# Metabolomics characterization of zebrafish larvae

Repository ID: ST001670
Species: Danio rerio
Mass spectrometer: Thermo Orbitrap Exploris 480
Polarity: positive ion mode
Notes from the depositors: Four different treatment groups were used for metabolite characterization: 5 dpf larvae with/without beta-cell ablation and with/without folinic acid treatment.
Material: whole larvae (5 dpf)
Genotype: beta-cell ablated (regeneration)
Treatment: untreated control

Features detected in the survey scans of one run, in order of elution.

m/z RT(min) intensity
863.716 9.13 1.7e5
713.785 9.13 1.7e5
737.763 9.13 1.6e5
768.734 9.13 1.6e5
307.869 9.13 1.4e5
788.749 9.13 1.3e5
611.855 9.13 1.3e5
318.854 9.13 1.3e5
693.799 9.13 1.3e5
739.761 9.13 1.2e5
805.765 9.13 1.1e5
829.732 9.13 9.4e4
835.744 9.13 9.3e4
606.759 9.13 8.4e4
471.809 9.13 7.9e4
123.920 9.14 7.2e5
79.990 9.14 3.8e5
197.103 9.14 3.4e5
179.093 9.14 3.3e5
111.915 9.14 2.5e5
140.082 9.14 1.1e5
792.778 9.14 1.1e5
744.772 9.15 2.1e5
736.778 9.15 1.7e5
865.761 9.15 1.3e5
278.866 9.15 1.3e5
743.785 9.15 1.3e5
707.788 9.15 1.2e5
80.534 9.15 1.2e5
513.878 9.15 1.2e5
697.283 9.15 1.1e5
99.075 9.15 1.1e5
842.755 9.15 1.0e5
378.918 9.15 9.9e4
752.762 9.15 8.9e4
686.789 9.15 8.8e4
885.728 9.15 8.5e4
728.801 9.16 7.1e5
502.815 9.16 2.3e5
796.749 9.16 2.1e5
698.772 9.16 2.1e5
99.055 9.16 1.9e5
632.822 9.16 1.8e5
319.873 9.16 1.6e5
611.808 9.16 1.4e5
534.844 9.16 1.4e5
373.833 9.16 1.3e5
807.764 9.16 1.3e5
866.711 9.16 1.2e5
841.762 9.16 1.2e5
857.254 9.16 9.7e4
235.913 9.16 9.4e4
730.801 9.16 9.4e4
617.808 9.16 8.9e4
742.787 9.16 8.8e4
815.773 9.16 8.8e4
798.749 9.16 8.1e4
715.748 9.16 7.4e4
79.720 9.16 7.3e4
826.777 9.17 4.6e5
322.874 9.17 4.6e5
315.879 9.17 3.8e5
697.778 9.17 2.9e5
745.769 9.17 2.8e5
695.782 9.17 2.6e5
517.835 9.17 2.4e5
690.771 9.17 2.1e5
83.224 9.17 2.1e5
221.897 9.17 1.5e5
843.748 9.17 1.5e5
735.778 9.17 1.4e5
647.791 9.17 1.0e5
787.253 9.17 8.6e4
80.756 9.17 8.1e4
201.089 9.17 7.7e4
334.873 9.18 5.2e5
609.810 9.18 2.8e5
714.784 9.18 2.5e5
236.900 9.18 2.0e5
334.866 9.18 1.4e5
291.887 9.18 1.4e5
317.877 9.18 1.2e5
687.791 9.18 1.1e5
899.733 9.18 9.6e4
883.741 9.18 9.6e4
515.836 9.19 5.3e5
140.936 9.19 5.0e5
121.923 9.19 3.4e5
738.762 9.19 1.7e5
511.833 9.19 1.4e5
77.927 9.19 1.1e5
410.804 9.19 1.1e5
716.748 9.19 1.0e5
123.928 9.19 9.0e4
627.862 9.19 7.8e4
613.813 9.20 6.0e5
332.873 9.20 4.0e5
518.830 9.20 3.9e5
600.793 9.20 3.3e5
612.848 9.20 2.8e5
533.849 9.20 2.1e5
488.836 9.20 2.0e5
670.760 9.20 1.5e5
80.534 9.20 1.5e5
844.745 9.20 1.4e5
413.856 9.20 1.3e5
532.825 9.20 1.3e5
780.738 9.20 1.2e5
785.767 9.20 1.2e5
752.267 9.20 1.1e5
472.823 9.20 9.1e4
239.917 9.20 8.3e4
89.071 9.20 8.2e4
86.060 9.20 7.4e4
764.737 9.21 7.3e5
374.827 9.21 7.3e5
114.066 9.21 6.4e5
598.794 9.21 6.3e5
486.838 9.21 5.5e5
766.738 9.21 5.2e5
696.776 9.21 4.9e5
306.861 9.21 4.3e5
514.872 9.21 4.3e5
402.840 9.21 4.2e5
708.829 9.21 4.1e5
278.943 9.21 4.0e5
794.750 9.21 3.6e5
864.713 9.21 3.1e5
432.853 9.21 3.0e5
192.907 9.21 3.0e5
231.989 9.21 2.8e5
408.806 9.21 2.7e5
806.806 9.21 2.5e5
688.775 9.21 2.4e5
430.909 9.21 2.2e5
180.872 9.21 2.2e5
596.836 9.21 2.2e5
334.919 9.21 1.9e5
336.871 9.21 1.9e5
662.792 9.21 1.8e5
456.791 9.21 1.8e5
329.966 9.21 1.6e5
894.724 9.21 1.6e5
729.803 9.21 1.5e5
717.745 9.21 1.3e5
458.789 9.21 1.1e5
866.760 9.21 1.1e5
490.884 9.21 1.1e5
683.763 9.21 1.1e5
508.781 9.21 1.1e5
807.719 9.21 1.0e5
474.900 9.21 1.0e5
731.755 9.21 9.7e4
280.941 9.21 9.2e4
760.771 9.21 9.1e4
862.715 9.23 4.4e5
750.722 9.23 2.9e5
787.750 9.23 2.1e5
654.744 9.23 2.1e5
848.698 9.23 1.9e5
710.827 9.23 1.8e5
570.780 9.23 1.8e5
234.942 9.23 1.6e5
586.813 9.23 1.3e5
360.812 9.23 1.2e5
568.784 9.24 4.6e5
392.907 9.24 3.6e5
584.815 9.24 3.3e5
310.829 9.24 3.1e5
498.859 9.24 2.5e5
388.861 9.24 2.1e5
376.930 9.24 2.0e5
554.768 9.24 1.6e5
702.737 9.24 1.2e5
500.857 9.24 1.2e5
602.790 9.24 1.1e5
598.835 9.24 1.0e5
294.880 9.24 9.5e4
77.927 9.25 9.1e4
138.919 9.25 8.8e4
448.759 9.25 7.3e4
81.045 9.26 4.8e5
530.828 9.29 1.4e5
630.798 9.29 8.3e4
274.852 9.31 1.3e5
280.950 9.32 1.0e5
309.974 9.32 8.5e4
176.894 9.33 1.3e5
348.785 9.33 7.6e4
330.819 9.34 1.5e5
119.925 9.35 6.8e5
196.952 9.35 7.3e4
249.149 9.36 9.1e4
120.966 9.37 7.4e5
250.153 9.37 4.4e5
454.833 9.37 1.3e5
212.197 9.38 5.9e5
274.910 9.38 5.6e5
156.042 9.38 5.5e5
400.882 9.38 2.8e5
356.855 9.38 2.7e5
104.107 9.38 1.4e5
276.908 9.38 1.2e5
260.894 9.38 1.1e5
402.880 9.38 1.0e5
314.845 9.38 1.0e5
288.889 9.38 1.0e5
211.194 9.38 9.8e4
358.854 9.38 9.2e4
536.836 9.38 7.7e4
342.840 9.38 7.4e4
294.855 9.38 7.3e4
204.928 9.40 6.5e5
162.899 9.40 3.5e5
340.882 9.40 3.4e5
496.901 9.40 3.1e5
196.878 9.40 2.8e5
438.859 9.40 1.3e5
482.885 9.40 1.3e5
594.878 9.40 1.2e5
262.969 9.40 1.0e5
298.871 9.40 9.9e4
206.926 9.40 8.7e4
185.032 9.40 8.4e4
480.927 9.41 5.3e5
384.908 9.41 3.0e5
158.922 9.41 2.2e5
466.911 9.41 2.0e5
164.992 9.41 1.9e5
578.904 9.41 1.6e5
216.015 9.41 8.7e4
326.866 9.41 7.8e4
386.906 9.41 7.4e4
258.936 9.42 5.3e5
324.908 9.42 5.3e5
78.956 9.42 4.9e5
562.930 9.42 2.6e5
422.885 9.42 1.6e5
310.892 9.42 1.2e5
548.913 9.42 1.1e5
282.897 9.42 1.1e5
272.915 9.42 1.1e5
504.888 9.42 9.9e4
326.905 9.42 9.3e4
244.920 9.42 8.9e4
360.959 9.42 7.5e4
278.881 9.42 7.3e4
368.934 9.43 4.1e5
406.911 9.43 2.5e5
293.054 9.43 1.2e5
234.179 9.43 9.8e4
586.891 9.43 8.6e4
630.918 9.43 7.5e4
392.895 9.43 7.2e4
450.937 9.44 3.4e5
180.904 9.44 3.1e5
532.940 9.44 2.3e5
570.917 9.44 1.9e5
488.914 9.44 1.9e5
228.946 9.44 1.6e5
146.926 9.44 1.6e5
644.933 9.44 1.5e5
103.951 9.44 1.4e5
106.951 9.44 1.3e5
246.996 9.44 1.2e5
328.998 9.44 1.1e5
556.901 9.44 7.9e4
546.956 9.45 5.8e5
81.045 9.45 4.5e5
628.959 9.45 2.9e5
710.962 9.45 1.7e5
614.943 9.45 1.5e5
652.920 9.45 1.1e5
244.960 9.45 1.0e5
734.923 9.45 9.0e4
390.937 9.46 5.8e5
188.954 9.46 5.3e5
266.923 9.46 2.2e5
256.941 9.46 2.0e5
294.918 9.46 2.0e5
262.907 9.46 1.4e5
376.921 9.46 1.3e5
762.975 9.46 1.2e5
726.937 9.46 9.5e4
348.926 9.46 9.4e4
338.944 9.46 9.0e4
696.947 9.46 8.7e4
84.044 9.46 7.3e4
612.985 9.48 7.1e5
516.966 9.48 5.0e5
472.940 9.48 3.6e5
598.969 9.48 3.0e5
776.991 9.48 1.9e5
100.063 9.48 1.7e5
680.973 9.48 1.7e5
426.988 9.48 1.1e5
792.965 9.48 1.0e5
844.979 9.48 8.2e4
344.910 9.48 8.2e4
294.000 9.48 8.0e4
202.108 9.48 7.8e4
179.093 9.49 3.6e5
197.103 9.49 3.1e5
196.119 9.49 1.7e5
77.969 9.49 1.1e5
310.931 9.49 7.8e4
285.976 9.50 7.5e5
434.963 9.50 7.3e5
679.014 9.50 7.1e5
456.966 9.50 7.0e5
538.969 9.50 6.3e5
554.943 9.50 3.7e5
149.018 9.50 3.7e5
694.988 9.50 3.6e5
368.973 9.50 2.9e5
212.972 9.50 2.5e5
246.933 9.50 2.4e5
524.953 9.50 2.4e5
702.975 9.50 2.3e5
636.946 9.50 2.3e5
332.952 9.50 2.2e5
360.947 9.50 2.0e5
606.957 9.50 1.8e5
404.973 9.50 1.6e5
718.949 9.50 1.5e5
486.977 9.50 1.4e5
329.009 9.50 1.4e5
622.928 9.50 1.2e5
534.976 9.50 1.2e5
575.977 9.50 1.1e5
800.953 9.50 1.1e5
91.972 9.50 1.1e5
516.988 9.50 1.1e5
519.981 9.50 1.0e5
458.924 9.50 1.0e5
270.977 9.50 9.9e4
146.019 9.50 9.8e4
414.955 9.50 9.7e4
284.952 9.50 9.5e4
284.993 9.50 9.4e4
420.947 9.50 9.2e4
704.933 9.50 9.2e4
496.958 9.50 9.1e4
395.028 9.50 8.7e4
650.981 9.50 8.6e4
567.990 9.50 8.4e4
526.988 9.50 8.4e4
251.983 9.50 8.3e4
502.950 9.50 8.1e4
477.031 9.50 7.8e4
287.974 9.50 7.6e4
666.956 9.50 7.5e4
410.940 9.50 7.4e4
472.997 9.50 7.3e4
390.994 9.50 7.3e4
164.930 9.51 6.5e5
582.995 9.51 5.3e5
620.972 9.51 3.9e5
664.999 9.51 3.6e5
761.017 9.51 3.4e5
250.949 9.51 3.4e5
240.967 9.51 3.2e5
142.948 9.51 3.0e5
278.944 9.51 2.9e5
231.022 9.51 2.9e5
313.025 9.51 2.7e5
247.004 9.51 2.4e5
344.984 9.51 2.4e5
747.002 9.51 2.2e5
442.949 9.51 2.1e5
178.059 9.51 2.0e5
87.977 9.51 1.7e5
843.020 9.51 1.7e5
328.936 9.51 1.6e5
200.041 9.51 1.4e5
784.978 9.51 1.4e5
568.979 9.51 1.3e5
829.004 9.51 1.3e5
322.970 9.51 1.3e5
858.995 9.51 1.3e5
688.959 9.51 1.2e5
540.926 9.51 1.2e5
732.984 9.51 9.1e4
518.966 9.51 8.0e4
517.969 9.51 7.5e4
262.982 9.53 2.4e5
187.007 9.53 1.4e5
130.904 9.54 8.8e4
199.105 9.58 3.8e5
140.068 9.58 7.2e4
222.005 9.59 7.5e4
255.098 9.60 4.3e5
78.956 9.60 3.2e5
180.978 9.60 1.5e5
150.112 9.65 1.4e5
196.878 9.69 1.0e5
176.875 9.70 1.5e5
151.109 9.71 3.2e5
94.930 9.71 1.9e5
114.066 9.77 5.7e5
